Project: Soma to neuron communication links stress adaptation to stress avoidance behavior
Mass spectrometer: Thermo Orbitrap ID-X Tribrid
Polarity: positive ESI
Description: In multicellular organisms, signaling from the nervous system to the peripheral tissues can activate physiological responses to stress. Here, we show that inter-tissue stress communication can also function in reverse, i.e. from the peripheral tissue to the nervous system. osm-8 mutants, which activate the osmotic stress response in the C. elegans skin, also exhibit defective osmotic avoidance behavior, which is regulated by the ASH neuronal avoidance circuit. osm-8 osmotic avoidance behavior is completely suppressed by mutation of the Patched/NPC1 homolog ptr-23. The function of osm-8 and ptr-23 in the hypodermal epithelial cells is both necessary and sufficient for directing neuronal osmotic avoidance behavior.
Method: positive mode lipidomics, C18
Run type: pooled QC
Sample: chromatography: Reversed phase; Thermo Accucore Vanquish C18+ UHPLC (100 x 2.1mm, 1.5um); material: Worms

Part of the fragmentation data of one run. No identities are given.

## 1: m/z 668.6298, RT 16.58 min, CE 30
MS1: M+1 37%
mz[70.522]=99
mz[74.102]=87
mz[96.545]=89
mz[146.286]=95
mz[146.449]=100

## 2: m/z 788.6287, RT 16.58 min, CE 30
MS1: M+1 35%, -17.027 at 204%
mz[86.097]=3
mz[125.000]=3
mz[184.052]=3
mz[184.073]=100
mz[185.077]=10
mz[339.290]=8
mz[392.294]=2
mz[619.568]=6

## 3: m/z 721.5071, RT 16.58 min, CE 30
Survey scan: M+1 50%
mz[169.527]=100
mz[187.626]=98
mz[227.940]=83
mz[387.852]=87
mz[435.697]=88

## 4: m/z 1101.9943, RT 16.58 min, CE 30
mz[116.635]=82
mz[143.649]=92
mz[205.294]=93
mz[296.445]=100
mz[453.171]=83

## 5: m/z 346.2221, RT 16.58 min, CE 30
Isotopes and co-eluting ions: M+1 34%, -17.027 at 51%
mz[63.419]=88
mz[65.512]=91
mz[74.469]=96
mz[99.021]=100
mz[151.603]=98
mz[167.595]=84
mz[221.110]=99
mz[289.268]=93

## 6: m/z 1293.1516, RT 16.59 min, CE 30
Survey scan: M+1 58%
mz[147.994]=76
mz[392.900]=75
mz[759.479]=100

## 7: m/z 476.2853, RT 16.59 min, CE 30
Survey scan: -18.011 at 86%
mz[125.572]=94
mz[294.762]=100

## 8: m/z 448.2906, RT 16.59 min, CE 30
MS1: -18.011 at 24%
mz[62.001]=50
mz[77.210]=50
mz[85.478]=43
mz[88.112]=100
mz[93.846]=44
mz[96.603]=43
mz[196.596]=44
mz[366.791]=53

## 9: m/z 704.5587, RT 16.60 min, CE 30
mz[85.101]=55
mz[303.834]=18
mz[314.275]=20
mz[495.267]=43
mz[565.554]=100
mz[607.393]=22
mz[652.391]=18

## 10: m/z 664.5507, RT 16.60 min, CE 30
mz[95.085]=6
mz[131.936]=5
mz[136.018]=5
mz[173.145]=6
mz[419.328]=5
mz[439.202]=12
mz[440.203]=26
mz[461.011]=6
mz[495.268]=43
mz[496.269]=100
mz[551.329]=17
mz[552.331]=49
mz[608.392]=27
mz[643.379]=5

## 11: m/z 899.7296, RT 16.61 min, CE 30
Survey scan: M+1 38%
mz[288.780]=70
mz[324.312]=73
mz[543.401]=100
mz[730.929]=75
mz[847.782]=87

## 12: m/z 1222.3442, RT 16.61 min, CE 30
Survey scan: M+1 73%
mz[156.471]=100
mz[184.072]=77
mz[732.491]=86
mz[873.607]=98

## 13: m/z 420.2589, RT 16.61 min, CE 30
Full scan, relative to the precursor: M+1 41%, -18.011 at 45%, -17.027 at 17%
mz[50.541]=76
mz[59.060]=100
mz[74.188]=96
mz[173.606]=93
mz[202.417]=87
mz[204.049]=81
mz[294.439]=84
mz[362.407]=88

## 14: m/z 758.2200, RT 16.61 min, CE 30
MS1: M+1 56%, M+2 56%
mz[91.057]=7
mz[95.085]=2
mz[147.066]=4
mz[149.045]=54
mz[167.055]=19
mz[170.058]=5
mz[184.074]=3
mz[207.033]=3
mz[221.084]=25
mz[223.064]=3
mz[225.043]=22
mz[239.095]=27
mz[250.254]=2
mz[267.000]=3
mz[281.051]=47
mz[282.052]=3
mz[285.009]=10
mz[299.061]=100
mz[300.062]=7
mz[324.987]=3
mz[326.967]=7
mz[339.289]=2
mz[340.292]=3
mz[341.018]=24
mz[342.019]=2
mz[344.977]=18
mz[355.070]=35
mz[359.028]=59
mz[360.029]=3
mz[400.984]=4
mz[415.037]=37
mz[416.037]=3
mz[429.089]=18
mz[430.089]=2
mz[475.003]=4
mz[503.109]=6

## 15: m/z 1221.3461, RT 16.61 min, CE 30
mz[154.143]=53
mz[223.808]=58
mz[285.009]=63
mz[355.071]=100
mz[356.070]=78
mz[359.032]=54

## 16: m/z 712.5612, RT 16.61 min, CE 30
mz[117.873]=5
mz[161.178]=5
mz[253.143]=5
mz[260.013]=6
mz[266.046]=6
mz[294.315]=100
mz[308.295]=7
mz[712.564]=39

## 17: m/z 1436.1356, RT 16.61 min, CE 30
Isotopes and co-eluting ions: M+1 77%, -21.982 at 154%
mz[279.821]=65
mz[339.290]=99
mz[422.884]=73
mz[621.410]=70
mz[700.715]=69
mz[1151.086]=79
mz[1159.289]=82
mz[1274.590]=100

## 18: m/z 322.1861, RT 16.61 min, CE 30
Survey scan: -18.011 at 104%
mz[53.999]=82
mz[60.064]=82
mz[62.987]=70
mz[67.958]=100
mz[69.931]=92
mz[80.020]=73
mz[81.885]=76
mz[83.875]=72
mz[93.080]=90
mz[98.000]=72
mz[98.023]=69
mz[101.059]=94
mz[109.907]=74
mz[111.079]=97
mz[121.922]=79
mz[136.818]=76
mz[142.995]=67
mz[146.103]=72
mz[155.887]=86
mz[168.084]=79
mz[171.160]=69
mz[212.172]=78
mz[222.111]=69
mz[228.036]=80
mz[239.057]=87
mz[248.163]=78
mz[269.861]=90
mz[270.079]=97
mz[273.987]=83
mz[274.851]=89
mz[288.286]=82

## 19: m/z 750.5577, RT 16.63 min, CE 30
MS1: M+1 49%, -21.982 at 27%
mz[88.112]=100
mz[144.870]=3
mz[340.290]=3
mz[461.676]=3
mz[678.971]=3

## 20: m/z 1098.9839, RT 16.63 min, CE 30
mz[150.527]=94
mz[178.349]=91
mz[269.889]=100

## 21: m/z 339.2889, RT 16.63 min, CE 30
mz[339.292]=100
mz[519.300]=38
mz[1196.295]=44
mz[3835.327]=53

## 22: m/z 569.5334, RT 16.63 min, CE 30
mz[89.059]=100
mz[133.086]=52
mz[260.316]=50
mz[296.800]=41
mz[343.013]=55
mz[377.944]=43
mz[544.533]=56

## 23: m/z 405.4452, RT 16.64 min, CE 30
mz[57.070]=66
mz[59.060]=77
mz[69.070]=60
mz[71.085]=70
mz[83.086]=70
mz[97.101]=100
mz[111.117]=100
mz[174.802]=31
mz[317.299]=35

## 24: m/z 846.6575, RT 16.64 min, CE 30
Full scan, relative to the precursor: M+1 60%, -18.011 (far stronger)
mz[158.129]=17
mz[184.074]=29
mz[256.106]=8
mz[591.570]=100

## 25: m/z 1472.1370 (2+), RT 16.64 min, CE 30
mz[217.769]=47
mz[237.332]=51
mz[339.288]=100
mz[434.975]=42
mz[1453.918]=51

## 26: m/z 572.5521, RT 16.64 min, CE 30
mz[88.112]=96
mz[122.157]=100
mz[259.746]=86
mz[273.107]=99
mz[293.784]=96
mz[299.015]=83
mz[321.789]=80
mz[472.434]=78

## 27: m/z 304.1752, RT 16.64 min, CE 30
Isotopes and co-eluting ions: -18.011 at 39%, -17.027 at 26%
mz[59.775]=81
mz[67.695]=92
mz[70.295]=100
mz[142.247]=89
mz[164.577]=83
mz[186.950]=75
mz[265.690]=77

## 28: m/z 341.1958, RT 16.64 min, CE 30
mz[98.133]=90
mz[180.064]=78
mz[198.821]=100
mz[204.662]=73
mz[223.554]=85
mz[228.468]=96

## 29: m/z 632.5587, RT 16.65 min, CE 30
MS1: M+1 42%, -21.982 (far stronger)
mz[166.824]=9
mz[244.768]=9
mz[481.965]=12
mz[632.560]=100

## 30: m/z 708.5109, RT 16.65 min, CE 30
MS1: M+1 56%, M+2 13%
mz[79.898]=7
mz[224.958]=7
mz[383.138]=7
mz[439.207]=8
mz[495.266]=82
mz[551.328]=100
mz[552.334]=11
mz[607.392]=54
mz[608.391]=11
mz[663.451]=32
